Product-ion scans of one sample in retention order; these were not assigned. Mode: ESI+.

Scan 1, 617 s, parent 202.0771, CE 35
strong (>30%): 202.0770
weak (<5%): 57.8965 66.0403 70.0459 102.0908

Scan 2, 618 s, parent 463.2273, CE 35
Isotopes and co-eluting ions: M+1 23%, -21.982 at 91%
strong (>30%): 463.2263
weak (<5%): 124.8693 208.0278 265.1621 270.8914 335.1300

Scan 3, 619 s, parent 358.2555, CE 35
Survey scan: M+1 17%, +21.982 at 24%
strong (>30%): 70.0648 358.2554
medium (5-30%): 154.8750 163.8660 193.1208 211.1547 261.1266 285.9727 355.6779

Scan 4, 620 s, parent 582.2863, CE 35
strong (>30%): 582.2863
medium (5-30%): 92.0228 171.0758 187.7735 195.1259 223.9385 281.1234 282.2774 313.9943 399.2491

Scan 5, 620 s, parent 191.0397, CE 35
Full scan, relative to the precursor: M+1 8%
strong (>30%): 58.0648 59.0726 87.1195 108.9039 191.0398

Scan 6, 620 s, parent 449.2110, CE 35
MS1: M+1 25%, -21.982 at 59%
strong (>30%): 449.2110
medium (5-30%): 68.0690 149.0764 222.1603 385.8393 393.1674
weak (<5%): 262.9811

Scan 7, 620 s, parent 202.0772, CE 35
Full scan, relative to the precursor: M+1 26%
strong (>30%): 202.0770
medium (5-30%): 72.0806 114.0908
weak (<5%): 70.0903 113.1054 119.8737 141.1047 145.0346 176.7975 193.0075

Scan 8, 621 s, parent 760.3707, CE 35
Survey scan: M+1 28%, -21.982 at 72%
strong (>30%): 760.3705
medium (5-30%): 171.9956 234.2888 493.4525 587.2917 618.5234 742.3611
weak (<5%): 205.1395 410.3060 456.7710

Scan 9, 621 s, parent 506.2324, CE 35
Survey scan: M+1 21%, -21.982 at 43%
strong (>30%): 506.2321
medium (5-30%): 476.2220
weak (<5%): 79.9825 89.0592 107.0691 124.0315 256.0295 419.2026 439.7839 494.0769

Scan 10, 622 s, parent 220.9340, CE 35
strong (>30%): 90.9762 173.4634
medium (5-30%): 53.0496 54.4139 71.2940 86.5646 118.8655

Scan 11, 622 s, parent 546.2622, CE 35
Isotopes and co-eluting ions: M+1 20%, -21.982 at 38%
strong (>30%): 546.2624
medium (5-30%): 361.1837 447.1948
weak (<5%): 82.0607 103.0862 274.8480 370.8514 410.8429 427.2361 429.1831

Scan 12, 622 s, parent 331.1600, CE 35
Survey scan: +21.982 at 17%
strong (>30%): 70.0647 98.9837 187.1070
medium (5-30%): 205.0609 296.1931

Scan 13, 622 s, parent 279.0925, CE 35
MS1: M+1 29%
strong (>30%): 82.9446 135.9544 194.0891 230.0178

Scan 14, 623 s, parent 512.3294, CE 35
strong (>30%): 512.3287
medium (5-30%): 70.0648 76.9590 85.0175 112.9210 135.0138 175.7963 228.0398 297.3421 484.0117

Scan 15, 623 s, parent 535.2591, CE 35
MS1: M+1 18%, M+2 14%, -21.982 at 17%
strong (>30%): 535.2577
medium (5-30%): 89.0593 133.0853 362.1797 419.1998 477.8091
weak (<5%): 169.0673 228.2540 336.1646 371.2076

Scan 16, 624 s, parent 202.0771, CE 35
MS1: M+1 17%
strong (>30%): 202.0769
weak (<5%): 52.0799 62.9946 114.9572 191.1059

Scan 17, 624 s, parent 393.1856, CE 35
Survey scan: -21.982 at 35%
strong (>30%): 393.1851
medium (5-30%): 265.1269 348.1621
weak (<5%): 127.9218 127.9273 187.0117 223.9594 248.9215 287.2761 376.1575

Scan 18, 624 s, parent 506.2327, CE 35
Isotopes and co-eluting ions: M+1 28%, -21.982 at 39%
strong (>30%): 506.2322
medium (5-30%): 89.0592 90.8731 96.0490 197.9811 206.1662 244.9159 271.8368 322.1451

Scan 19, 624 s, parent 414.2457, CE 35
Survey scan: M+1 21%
strong (>30%): 70.0648 414.2451
medium (5-30%): 86.9393 150.1335 165.0907 174.8405 214.9193 271.1537 324.3155 342.2170

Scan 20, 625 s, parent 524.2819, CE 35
strong (>30%): 70.0648 89.0592 220.1062 242.1494 246.7863 266.1119 283.1400 339.2025 414.1554 506.2719

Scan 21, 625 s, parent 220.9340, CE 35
strong (>30%): 68.0430 71.0331 90.9763 115.9769
medium (5-30%): 67.9230 77.1081 80.0389 90.1065 110.8445 140.9865

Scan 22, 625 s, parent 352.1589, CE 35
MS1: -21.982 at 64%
strong (>30%): 352.1586
medium (5-30%): 115.1158 127.8829 159.9889 164.8015 173.1031 202.0888 230.0246 238.1150 274.2657

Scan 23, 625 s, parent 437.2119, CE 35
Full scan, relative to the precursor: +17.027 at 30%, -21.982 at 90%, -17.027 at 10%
strong (>30%): 437.2108
medium (5-30%): 90.9762 161.0746 162.9695 292.3495 319.8643

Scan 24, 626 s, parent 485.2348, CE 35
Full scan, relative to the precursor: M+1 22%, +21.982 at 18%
strong (>30%): 70.0647 485.2333
medium (5-30%): 169.0972 183.7807 219.2198 313.1505 370.1711 370.2802 386.1071

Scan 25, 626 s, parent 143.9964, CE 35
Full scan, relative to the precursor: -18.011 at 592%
strong (>30%): 50.9394 72.9794 98.0960 139.1767

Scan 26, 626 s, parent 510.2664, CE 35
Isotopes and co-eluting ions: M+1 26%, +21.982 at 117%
strong (>30%): 70.0648 190.8055 228.1329 244.7407 285.1540 330.2416 369.7675 410.7344 463.3569 510.2673

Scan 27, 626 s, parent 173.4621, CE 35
strong (>30%): 67.0781 70.0648 102.9243 110.0678 116.0702

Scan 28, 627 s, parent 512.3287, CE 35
strong (>30%): 70.0647 512.3295
medium (5-30%): 90.9630 129.8945 244.1282 463.4048

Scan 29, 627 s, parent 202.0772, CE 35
strong (>30%): 202.0770
weak (<5%): 54.9178 126.9449 156.9250 169.8477 172.0919 188.9740

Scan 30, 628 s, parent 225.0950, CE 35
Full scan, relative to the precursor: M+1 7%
strong (>30%): 225.0950
medium (5-30%): 64.1559 76.3014 99.1952 118.0165 120.6189 157.7564 173.4595

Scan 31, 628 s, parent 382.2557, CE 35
strong (>30%): 69.1014 70.0647 115.0745 253.1019 344.3685 382.2563

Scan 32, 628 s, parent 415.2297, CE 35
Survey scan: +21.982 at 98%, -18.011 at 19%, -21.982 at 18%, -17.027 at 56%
strong (>30%): 67.9949 71.0671 84.0803 89.0708 129.1016 155.9542 198.0938 199.0709 364.0107 415.2295

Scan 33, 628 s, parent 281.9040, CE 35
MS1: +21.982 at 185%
strong (>30%): 79.0171 87.0392 90.9762 126.8458 190.8876 255.7639 259.0740

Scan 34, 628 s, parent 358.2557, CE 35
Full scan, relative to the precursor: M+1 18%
strong (>30%): 358.2553
medium (5-30%): 72.0804 206.8732 242.1605 304.8040

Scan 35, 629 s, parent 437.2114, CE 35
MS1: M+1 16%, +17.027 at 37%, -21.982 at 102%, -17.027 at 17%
strong (>30%): 437.2102
medium (5-30%): 126.1372 233.0486 378.7517

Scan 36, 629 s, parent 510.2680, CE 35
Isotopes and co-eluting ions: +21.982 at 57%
strong (>30%): 70.0648 107.1188 118.0290 124.9349 143.0196 220.1669 244.2997 244.9305 425.1247

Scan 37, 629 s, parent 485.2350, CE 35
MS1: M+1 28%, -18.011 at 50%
strong (>30%): 70.0650 70.0670 85.0021 106.9507 107.0960 333.1555 418.1619 439.0649 448.0887 485.2332

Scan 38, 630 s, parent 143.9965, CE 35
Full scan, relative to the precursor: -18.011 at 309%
strong (>30%): 69.5518 73.3893 81.8565 101.1739 111.6144 140.5632

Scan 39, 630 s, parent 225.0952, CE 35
strong (>30%): 173.4604 225.0952
medium (5-30%): 69.1103 84.8091 89.3899 113.0153 118.7812 143.1737 176.4462 179.2724

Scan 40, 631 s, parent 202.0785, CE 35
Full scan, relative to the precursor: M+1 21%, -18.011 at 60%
strong (>30%): 202.0770
weak (<5%): 57.9532 127.1677

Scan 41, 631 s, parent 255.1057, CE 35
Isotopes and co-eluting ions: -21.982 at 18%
strong (>30%): 70.0648 137.9348 255.1055
medium (5-30%): 103.1318 109.8789 117.0520 167.0812 177.0403

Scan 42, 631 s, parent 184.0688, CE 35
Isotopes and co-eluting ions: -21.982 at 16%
strong (>30%): 58.0649 120.9776 122.9067 132.9019 166.7931 173.2169

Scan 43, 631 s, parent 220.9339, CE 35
strong (>30%): 90.9762
medium (5-30%): 53.0821 129.0580 153.1497

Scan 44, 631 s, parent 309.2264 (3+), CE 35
strong (>30%): 173.4608
medium (5-30%): 134.6642 141.2690 160.0520 164.5183 182.6482 196.8378 535.2629 724.2902 734.2670

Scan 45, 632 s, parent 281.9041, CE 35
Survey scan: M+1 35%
strong (>30%): 65.0953 71.0485 90.9763 116.0052 260.9898

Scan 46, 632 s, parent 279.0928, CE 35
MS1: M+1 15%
strong (>30%): 173.4604
medium (5-30%): 61.0836 63.6067 92.4440 95.0851 136.2381 154.4998 165.0842

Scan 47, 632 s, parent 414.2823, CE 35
strong (>30%): 70.0648 414.2819
medium (5-30%): 115.1322 127.0860 137.0705 165.0899 169.1081 197.1023 271.1542 383.9099

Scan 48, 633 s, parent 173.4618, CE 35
strong (>30%): 173.4654
medium (5-30%): 54.4153 59.8038 60.6509 77.1824 78.9753 84.3490 85.3309 96.2195 162.8079

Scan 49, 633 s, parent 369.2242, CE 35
strong (>30%): 70.0648 90.9764
medium (5-30%): 89.0499 233.0509 283.2676

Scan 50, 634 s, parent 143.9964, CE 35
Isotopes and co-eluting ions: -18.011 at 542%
strong (>30%): 58.0648 66.0592 74.9414 74.9600 98.0962 105.8905 116.9715

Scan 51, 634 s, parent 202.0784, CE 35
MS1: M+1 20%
strong (>30%): 202.0770
medium (5-30%): 173.4571 173.4662
weak (<5%): 54.5141 59.7018 80.3617 84.3750 89.6626 93.0630 116.7568

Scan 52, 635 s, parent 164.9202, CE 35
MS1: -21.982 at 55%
strong (>30%): 50.9544 59.0023 73.9275 164.9202

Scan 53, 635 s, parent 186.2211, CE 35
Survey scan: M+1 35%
strong (>30%): 57.0696 85.9702 138.9059 162.8708 186.2207

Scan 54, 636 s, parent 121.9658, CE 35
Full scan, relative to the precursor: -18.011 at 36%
strong (>30%): 68.0530 71.0565 93.0567 94.0646

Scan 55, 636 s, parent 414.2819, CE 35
strong (>30%): 89.0593 127.9681 337.3141 414.2796

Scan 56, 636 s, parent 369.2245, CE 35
strong (>30%): 70.0648 72.0805 93.9643 97.1267 104.8655 150.1779 164.0848 164.9198 174.9583 248.2225

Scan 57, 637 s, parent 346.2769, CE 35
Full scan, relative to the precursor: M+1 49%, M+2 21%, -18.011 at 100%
strong (>30%): 75.0258 80.9474 93.0362 130.9756 286.2185 304.2296
medium (5-30%): 64.0471 78.0087 89.0213 218.7534

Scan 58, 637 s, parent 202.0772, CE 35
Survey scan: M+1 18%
strong (>30%): 202.0771
medium (5-30%): 58.0648 173.4635
weak (<5%): 67.2260 77.2404 86.2627 92.3008 114.6502 142.4353 173.4562

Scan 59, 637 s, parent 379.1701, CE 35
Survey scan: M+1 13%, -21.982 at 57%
strong (>30%): 379.1696
medium (5-30%): 116.1240 136.1747 174.9395 281.8325 309.9440 323.8379 331.3618

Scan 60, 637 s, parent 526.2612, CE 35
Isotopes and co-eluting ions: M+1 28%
strong (>30%): 98.9883 133.0855 266.0428 268.9957 277.2693 313.3236 322.8395 332.8375 382.1672 398.2042

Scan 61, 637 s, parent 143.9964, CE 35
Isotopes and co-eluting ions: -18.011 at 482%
strong (>30%): 54.9831 58.9898 80.9351 98.0963

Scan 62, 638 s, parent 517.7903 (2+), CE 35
strong (>30%): 147.3476 147.3571 147.3657 147.3744 169.1327 173.4581 173.4654 517.7895 747.8863 838.4505

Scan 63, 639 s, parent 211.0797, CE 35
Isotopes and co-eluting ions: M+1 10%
strong (>30%): 211.0795
medium (5-30%): 58.9761 103.9618 125.0407

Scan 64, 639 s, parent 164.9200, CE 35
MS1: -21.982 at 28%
strong (>30%): 62.9813 66.5751 71.1757 135.3656 139.2963 147.3362 147.3448 147.3546 147.3626 147.3733

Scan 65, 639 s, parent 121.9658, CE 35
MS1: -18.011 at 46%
strong (>30%): 50.9072 63.0425 68.9486 93.0568 99.8572

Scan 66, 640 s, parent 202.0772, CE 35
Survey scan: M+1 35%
strong (>30%): 202.0770
weak (<5%): 58.0648 103.8887 125.8855 138.9436

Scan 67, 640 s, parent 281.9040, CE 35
strong (>30%): 173.4582
medium (5-30%): 57.2037 70.7920 90.9763 92.0604 107.8109 148.4729 211.4438 224.6937 251.3442

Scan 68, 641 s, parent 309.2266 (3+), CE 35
strong (>30%): 173.4640 249.0748 265.7803 275.2854 359.9762 496.2726 545.9846 607.1304 607.1935 780.2302

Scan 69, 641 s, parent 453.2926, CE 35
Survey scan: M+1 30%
strong (>30%): 453.2923
medium (5-30%): 70.0649 89.8695 159.9514 261.0517 268.1767 378.7915

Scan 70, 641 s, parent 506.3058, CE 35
strong (>30%): 506.3048
medium (5-30%): 89.0593 92.9992 119.9863 125.0425 129.0243 238.7986 371.1185 480.2972

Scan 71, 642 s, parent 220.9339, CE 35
strong (>30%): 90.9762 173.4636
medium (5-30%): 70.1906 79.6136 121.6496 132.7984 157.3512 173.4564 195.3063 211.7296

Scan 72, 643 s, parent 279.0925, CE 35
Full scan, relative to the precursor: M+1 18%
strong (>30%): 173.4593
medium (5-30%): 59.7656 60.1068 60.6296 65.3134 66.3042 67.4610 78.2508 82.7661 165.1164

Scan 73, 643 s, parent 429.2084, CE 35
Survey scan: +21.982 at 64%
strong (>30%): 70.0648 226.1171 301.1495 368.9708 419.3594

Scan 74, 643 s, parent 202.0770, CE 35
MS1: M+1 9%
strong (>30%): 202.0770
medium (5-30%): 70.0648
weak (<5%): 102.0908 110.8900 117.1416

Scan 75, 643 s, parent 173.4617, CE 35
strong (>30%): 51.5717 59.7587 66.3540 70.9413 78.8732 84.8490 101.6008 112.6337 152.1565

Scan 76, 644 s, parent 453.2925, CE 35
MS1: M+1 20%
strong (>30%): 453.2921
medium (5-30%): 70.0647 96.8703 114.1021 140.0817 268.1751 285.9102 326.1243 339.2141 436.2678

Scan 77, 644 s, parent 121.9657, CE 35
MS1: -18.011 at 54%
strong (>30%): 50.9432 89.8907 91.0188 93.0568 95.8975 107.0724 112.0099

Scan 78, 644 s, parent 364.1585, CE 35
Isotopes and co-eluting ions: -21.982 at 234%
strong (>30%): 364.1584
medium (5-30%): 71.0356 133.9526 154.1570 155.8664 294.7213 353.4193 357.3979 357.7074 361.8368

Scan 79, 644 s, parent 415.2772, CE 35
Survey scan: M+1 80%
strong (>30%): 147.3203 147.3375 147.3471 147.3568 147.3659 173.4617 415.2769
medium (5-30%): 84.3323 147.3749 180.4503

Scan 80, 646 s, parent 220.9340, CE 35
strong (>30%): 68.0814 71.0617 73.0238 90.9761
medium (5-30%): 68.0699 151.1141 166.8438 199.8821 213.2564

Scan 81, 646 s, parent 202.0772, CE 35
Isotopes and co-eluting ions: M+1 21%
strong (>30%): 202.0771
medium (5-30%): 72.0804
weak (<5%): 70.0648 102.0908 136.8436 160.2021

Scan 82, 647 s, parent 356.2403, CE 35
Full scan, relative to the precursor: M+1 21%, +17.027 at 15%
strong (>30%): 70.0647 356.2400
medium (5-30%): 116.1520 141.1019 321.0959

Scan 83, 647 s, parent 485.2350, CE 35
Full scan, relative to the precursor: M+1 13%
strong (>30%): 70.0647 75.8754 86.0594 108.9566 119.8742 187.1070 189.0869 260.1220 357.1756 485.2361

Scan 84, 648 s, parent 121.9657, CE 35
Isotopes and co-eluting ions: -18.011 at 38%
strong (>30%): 51.2764 53.1220 57.0900 57.1306 58.7816 80.0490 82.7144 93.0569 104.4529 117.7749

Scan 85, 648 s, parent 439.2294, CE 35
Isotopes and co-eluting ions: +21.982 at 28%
strong (>30%): 70.0648 127.0860 134.0805 135.0800 145.8479 155.0810 256.2906 439.2285

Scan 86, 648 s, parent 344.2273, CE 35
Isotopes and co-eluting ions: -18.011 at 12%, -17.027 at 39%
strong (>30%): 60.9126 67.0370 69.9672 70.0647 74.9829 154.0890

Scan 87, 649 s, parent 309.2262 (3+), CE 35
strong (>30%): 140.6486 172.8833 173.4631 215.3931 219.3524 251.2971 328.6324 341.5852 596.9570
medium (5-30%): 114.9840

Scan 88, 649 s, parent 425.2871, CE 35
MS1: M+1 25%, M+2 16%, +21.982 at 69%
strong (>30%): 70.0649 90.9762 200.1749 220.9334 425.2866
medium (5-30%): 141.1012 189.0123 208.1888 248.1173 257.1969

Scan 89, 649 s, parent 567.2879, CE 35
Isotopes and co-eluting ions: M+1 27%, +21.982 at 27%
strong (>30%): 89.0594 127.0860 567.2864
medium (5-30%): 101.0713 143.8280 147.1588 155.0807 156.9781 201.8226 245.8297

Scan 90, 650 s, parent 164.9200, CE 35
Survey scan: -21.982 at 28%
strong (>30%): 121.3860 125.0308 147.3394 147.3486 147.3586 147.3680 147.3777 147.3867 163.3480 164.9196

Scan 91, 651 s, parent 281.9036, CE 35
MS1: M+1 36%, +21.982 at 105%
strong (>30%): 90.9762 96.1351 147.9569

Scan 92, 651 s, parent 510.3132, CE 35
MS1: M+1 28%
strong (>30%): 510.3128
medium (5-30%): 70.0647 84.0987 113.9734 133.0852 178.1565 220.8192 381.6859 396.7779 480.3367

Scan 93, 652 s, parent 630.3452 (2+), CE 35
strong (>30%): 147.3522 147.3606 147.3699 630.3443 838.4487
medium (5-30%): 147.3437 147.3787 173.4578 645.3718 1026.9099

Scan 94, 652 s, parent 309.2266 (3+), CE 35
strong (>30%): 142.7347 147.3379 147.3465 147.3557 147.3651 147.3749 169.7954 173.4612 257.8757 759.2862

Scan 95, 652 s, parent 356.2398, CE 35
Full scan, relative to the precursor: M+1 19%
strong (>30%): 356.2399
medium (5-30%): 70.0647 90.9761 147.8167 211.1185 347.1223

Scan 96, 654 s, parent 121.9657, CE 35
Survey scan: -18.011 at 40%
strong (>30%): 52.5281 54.1012 62.9461 64.4068 70.2363 92.8443 105.0691 108.2437

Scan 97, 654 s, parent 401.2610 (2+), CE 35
strong (>30%): 173.4569 173.4664 401.2614
medium (5-30%): 89.0592 185.7711 451.2127 516.1205 744.4070 760.1849 774.9728

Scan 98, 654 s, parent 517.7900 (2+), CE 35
strong (>30%): 147.3417 147.3522 147.3616 147.3698 173.4583 341.2961 432.9381 438.2561 517.7958 648.9675

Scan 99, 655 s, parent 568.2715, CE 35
strong (>30%): 89.0594 127.0860 414.1988 568.2709
medium (5-30%): 155.0812 218.0653 228.9196 244.1285 403.2366 493.2368

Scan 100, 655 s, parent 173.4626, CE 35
strong (>30%): 53.6006 123.1712 173.4591
medium (5-30%): 52.8697 106.0426

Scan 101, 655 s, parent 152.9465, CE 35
strong (>30%): 69.5569 82.1378 85.6347 93.2750 103.8902 108.0437 147.1231

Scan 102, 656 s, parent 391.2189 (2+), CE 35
strong (>30%): 169.1332 173.4576 173.4669 585.3088 663.4951 684.3742
medium (5-30%): 149.0228 188.7950 521.5081 559.3481

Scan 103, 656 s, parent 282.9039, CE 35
strong (>30%): 75.9140 89.0593 93.0525 93.0696 103.9024 133.0854
medium (5-30%): 182.9530

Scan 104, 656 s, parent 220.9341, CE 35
strong (>30%): 90.9762
medium (5-30%): 71.9946 92.0830 128.1323

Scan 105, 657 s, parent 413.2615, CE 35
strong (>30%): 115.0858 413.2613
medium (5-30%): 68.0144 89.0869 98.0084 112.0863 129.1015 210.9942 285.1547 293.7854

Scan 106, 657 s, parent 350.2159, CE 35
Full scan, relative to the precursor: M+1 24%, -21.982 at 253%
strong (>30%): 350.2155
medium (5-30%): 90.9761 141.9054 189.2228 189.8076 192.8621

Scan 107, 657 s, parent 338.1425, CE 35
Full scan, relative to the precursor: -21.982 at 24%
strong (>30%): 338.1423
medium (5-30%): 62.9952 80.0041 96.8630 102.0531 156.1635 187.9887
weak (<5%): 71.9010

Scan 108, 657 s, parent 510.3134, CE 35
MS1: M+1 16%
strong (>30%): 510.3133
medium (5-30%): 70.0648 127.0860 129.1016 131.0370 133.8783 404.0694 493.2868
weak (<5%): 124.0536

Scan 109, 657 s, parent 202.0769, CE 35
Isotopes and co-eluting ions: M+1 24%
strong (>30%): 202.0769
medium (5-30%): 173.4633
weak (<5%): 63.2948 71.2735 81.3425 88.0740 99.5122 107.1680 121.1700 174.8043

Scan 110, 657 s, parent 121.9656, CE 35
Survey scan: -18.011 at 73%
strong (>30%): 67.0879 69.0964 93.0568

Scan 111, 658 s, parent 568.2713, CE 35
strong (>30%): 89.0593 127.0859 568.2714
medium (5-30%): 76.9310 102.8542 109.1296 134.8409 215.0542 249.7772

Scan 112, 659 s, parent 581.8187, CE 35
strong (>30%): 89.0592 133.0854 246.0143 252.9092 263.7407 310.0966 366.8834 456.0067 517.4536 561.0979

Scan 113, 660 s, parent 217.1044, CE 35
strong (>30%): 56.0862 74.0026 80.0416 80.9474 93.0223 105.0876 111.0431 155.0705 173.0798 217.1044

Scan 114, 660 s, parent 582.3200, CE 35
strong (>30%): 75.0698 89.0593 133.0853 221.1363 282.2778 286.8477 293.2809 332.3578 418.8114 560.9382

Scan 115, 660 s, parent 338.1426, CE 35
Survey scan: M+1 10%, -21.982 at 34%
strong (>30%): 338.1425
medium (5-30%): 63.8972 153.9640 203.9291 249.9659

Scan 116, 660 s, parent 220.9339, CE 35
strong (>30%): 90.9762 173.4582
medium (5-30%): 56.4139 73.2810 83.1423 102.7742 106.6751 150.0408 199.4892 219.4254

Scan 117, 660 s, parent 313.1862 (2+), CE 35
strong (>30%): 94.1004 147.3358 147.3439 147.3534 147.3629 147.3717 147.3802 173.4604 254.5764 344.5435

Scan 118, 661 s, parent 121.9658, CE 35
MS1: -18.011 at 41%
strong (>30%): 79.0186 95.1260

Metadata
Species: Homo sapiens
MS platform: Obitrap ID-X Tribrid
Sample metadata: clinical group: deceased body donor; decomposition stage: Skeletonised; material: tibial bone; time: 790 days post-mortem; method: HILIC, positive ESI, metabolomics
Data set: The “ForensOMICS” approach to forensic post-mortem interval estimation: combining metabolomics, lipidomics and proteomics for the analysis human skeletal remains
